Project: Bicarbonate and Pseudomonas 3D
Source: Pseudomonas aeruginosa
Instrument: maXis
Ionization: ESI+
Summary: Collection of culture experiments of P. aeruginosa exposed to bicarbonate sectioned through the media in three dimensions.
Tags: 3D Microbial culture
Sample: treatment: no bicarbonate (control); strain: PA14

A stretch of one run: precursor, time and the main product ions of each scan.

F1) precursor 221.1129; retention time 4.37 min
{"peak_mz": [99.020, 104.043, 117.065, 120.039, 125.035, 126.032, 128.047, 129.045, 130.037, 136.089, 146.058, 148.986, 150.039, 152.048, 153.041, 155.070, 164.076, 169.071, 170.066, 171.058, 176.021, 178.050, 178.847, 178.924, 178.972, 179.059, 179.095, 180.061, 181.073, 182.070, 196.087, 197.070, 203.090, 206.064, 207.055, 208.830],
 "RelativeIntensity": [4, 5, 6, 4, 3, 5, 8, 4, 4, 5, 5, 4, 5, 17, 17, 5, 4, 3, 4, 9, 4, 4, 4, 3, 3, 100, 9, 9, 13, 5, 7, 3, 3, 3, 18, 3]}

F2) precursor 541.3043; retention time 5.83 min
{"peak_mz": [95.014, 158.965, 185.097, 196.075, 202.994, 235.014, 240.152, 241.117, 260.163, 269.113, 270.148, 280.098, 280.137, 280.167, 282.146, 282.198, 283.146, 284.172, 284.929, 286.125, 286.175, 289.294, 294.896, 296.883, 298.179, 298.866, 323.173, 325.127, 328.184, 362.972, 393.076, 395.105, 403.985, 416.133, 471.280, 498.508],
 "RelativeIntensity": [11, 10, 10, 15, 12, 11, 10, 12, 32, 12, 10, 13, 11, 11, 100, 13, 29, 41, 11, 11, 37, 13, 14, 13, 10, 11, 12, 11, 10, 12, 11, 12, 13, 11, 10, 11]}

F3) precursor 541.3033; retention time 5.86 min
{"peak_mz": [159.068, 163.069, 193.064, 251.127, 260.163, 261.155, 265.179, 267.157, 275.124, 279.188, 279.251, 280.098, 280.165, 281.137, 281.177, 282.149, 282.278, 283.141, 284.168, 284.987, 285.166, 286.175, 288.197, 291.164, 291.222, 298.811, 300.143, 306.885, 312.830, 345.239, 361.122, 361.160, 362.177, 442.803, 448.830, 451.492],
 "RelativeIntensity": [12, 14, 11, 15, 49, 16, 12, 14, 11, 13, 20, 13, 26, 11, 22, 100, 11, 29, 25, 12, 13, 22, 11, 12, 13, 15, 17, 14, 16, 12, 12, 12, 14, 15, 11, 14]}

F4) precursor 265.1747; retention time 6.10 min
{"peak_mz": [89.032, 91.048, 105.033, 116.116, 120.039, 122.058, 122.091, 129.069, 130.058, 138.090, 145.046, 147.035, 147.066, 154.065, 155.074, 156.039, 158.057, 158.089, 159.067, 170.062, 172.077, 183.066, 184.075, 193.103, 196.074, 196.123, 197.083, 197.112, 198.091, 199.093, 209.074, 210.090, 211.105, 224.104, 252.155, 262.161],
 "RelativeIntensity": [11, 14, 25, 13, 11, 15, 14, 16, 20, 14, 34, 15, 11, 13, 12, 12, 14, 13, 28, 12, 18, 90, 49, 12, 38, 14, 14, 15, 17, 13, 14, 100, 14, 22, 12, 11]}

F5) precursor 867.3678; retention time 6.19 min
{"peak_mz": [198.972, 235.163, 261.157, 293.206, 329.035, 339.296, 352.949, 355.133, 372.221, 414.176, 415.205, 417.208, 421.147, 433.065, 437.200, 438.209, 445.110, 452.962, 453.168, 454.169, 454.245, 455.168, 456.170, 463.022, 472.316, 473.038, 474.864, 518.716, 565.165, 577.518, 591.498, 642.724, 647.045, 735.054, 808.360, 831.273],
 "RelativeIntensity": [6, 7, 6, 7, 5, 6, 6, 6, 7, 5, 6, 6, 6, 5, 8, 7, 7, 5, 100, 35, 6, 13, 10, 6, 8, 6, 7, 6, 7, 6, 8, 5, 6, 6, 7, 5]}

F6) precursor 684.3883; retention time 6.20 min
{"peak_mz": [270.185, 271.187, 272.198, 437.193, 438.194],
 "RelativeIntensity": [100, 33, 13, 5, 4]}

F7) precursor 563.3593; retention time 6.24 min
{"peak_mz": [141.082, 175.065, 209.785, 228.027, 228.054, 265.160, 272.132, 272.196, 273.215, 282.138, 288.072, 289.217, 290.222, 292.094, 292.169, 292.214, 293.182, 293.201, 294.044, 294.085, 294.182, 295.078, 295.187, 300.146, 312.188, 313.185, 320.944, 321.988, 333.115, 341.235, 344.866, 347.115, 427.055, 431.107, 448.338, 496.394],
 "RelativeIntensity": [8, 10, 12, 9, 9, 8, 8, 8, 8, 11, 12, 9, 7, 9, 28, 22, 14, 25, 8, 16, 100, 16, 16, 7, 20, 8, 11, 7, 12, 10, 9, 10, 9, 8, 8, 8]}

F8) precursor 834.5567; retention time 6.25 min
{"peak_mz": [184.074, 192.841, 209.115, 215.927, 233.180, 247.127, 251.156, 277.192, 291.904, 292.168, 292.230, 293.169, 293.208, 294.181, 295.183, 310.178, 311.194, 312.194, 387.008, 404.961, 420.133, 449.109, 471.039, 483.170, 559.044, 559.364, 561.321, 563.353, 564.367, 564.450, 565.366, 565.497, 566.385, 641.118, 646.788, 691.099],
 "RelativeIntensity": [5, 4, 5, 5, 6, 4, 5, 6, 4, 34, 8, 10, 6, 100, 25, 5, 4, 8, 5, 5, 5, 5, 5, 4, 5, 5, 5, 12, 7, 5, 7, 4, 5, 5, 5, 5]}

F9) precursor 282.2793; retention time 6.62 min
{"peak_mz": [98.968, 101.010, 105.065, 130.063, 131.042, 132.999, 135.082, 146.064, 147.076, 152.852, 155.099, 158.065, 159.066, 160.070, 162.050, 164.876, 168.079, 171.067, 171.137, 172.074, 173.079, 175.061, 182.097, 183.067, 184.074, 184.143, 185.081, 186.052, 186.088, 198.090, 199.067, 199.098, 200.102, 212.071, 219.105, 254.062],
 "RelativeIntensity": [3, 4, 3, 5, 3, 3, 3, 5, 5, 4, 4, 3, 25, 4, 6, 4, 17, 6, 3, 27, 6, 12, 6, 6, 100, 4, 56, 7, 15, 13, 4, 4, 5, 4, 4, 3]}

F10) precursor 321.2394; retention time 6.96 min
{"peak_mz": [109.060, 109.095, 113.908, 123.077, 145.049, 146.051, 152.953, 159.066, 160.076, 170.088, 172.074, 173.073, 177.041, 177.086, 177.134, 180.080, 181.973, 183.065, 184.077, 189.132, 196.074, 198.091, 203.068, 209.080, 210.091, 211.092, 212.107, 215.145, 222.088, 226.123, 248.200, 265.199, 275.200, 278.136, 293.173, 305.216],
 "RelativeIntensity": [13, 16, 17, 26, 14, 12, 22, 100, 27, 13, 60, 16, 14, 15, 14, 13, 13, 15, 16, 17, 62, 24, 13, 13, 65, 38, 14, 13, 21, 13, 16, 16, 13, 13, 18, 12]}

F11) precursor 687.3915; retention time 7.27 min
{"peak_mz": [95.047, 175.099, 211.121, 220.165, 253.141, 275.961, 276.093, 288.196, 292.182, 293.212, 315.103, 315.197, 317.199, 321.285, 331.212, 339.168, 343.235, 349.224, 351.270, 363.168, 365.221, 388.214, 390.234, 393.916, 395.272, 396.270, 396.322, 402.360, 409.131, 410.173, 428.230, 542.328, 630.341, 669.499, 685.512, 687.399],
 "RelativeIntensity": [13, 13, 13, 12, 16, 15, 13, 15, 12, 15, 19, 12, 13, 13, 13, 13, 16, 13, 13, 12, 12, 17, 14, 13, 14, 19, 21, 15, 15, 13, 16, 16, 13, 15, 13, 100]}

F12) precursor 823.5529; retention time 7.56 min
{"peak_mz": [184.066, 184.087, 185.076, 224.023, 264.277, 319.227, 335.249, 357.235, 359.283, 377.255, 379.164, 409.179, 414.271, 430.060, 471.364, 493.860, 515.285, 519.352, 522.609, 526.105, 526.196, 527.324, 527.396, 528.318, 529.325, 530.335, 539.327, 540.352, 542.105, 544.273, 549.311, 550.300, 561.278, 580.227, 712.124, 767.307],
 "RelativeIntensity": [5, 5, 6, 5, 5, 5, 5, 5, 8, 5, 10, 5, 5, 5, 5, 5, 6, 5, 5, 5, 5, 100, 13, 28, 9, 5, 5, 7, 6, 5, 7, 11, 5, 10, 5, 5]}
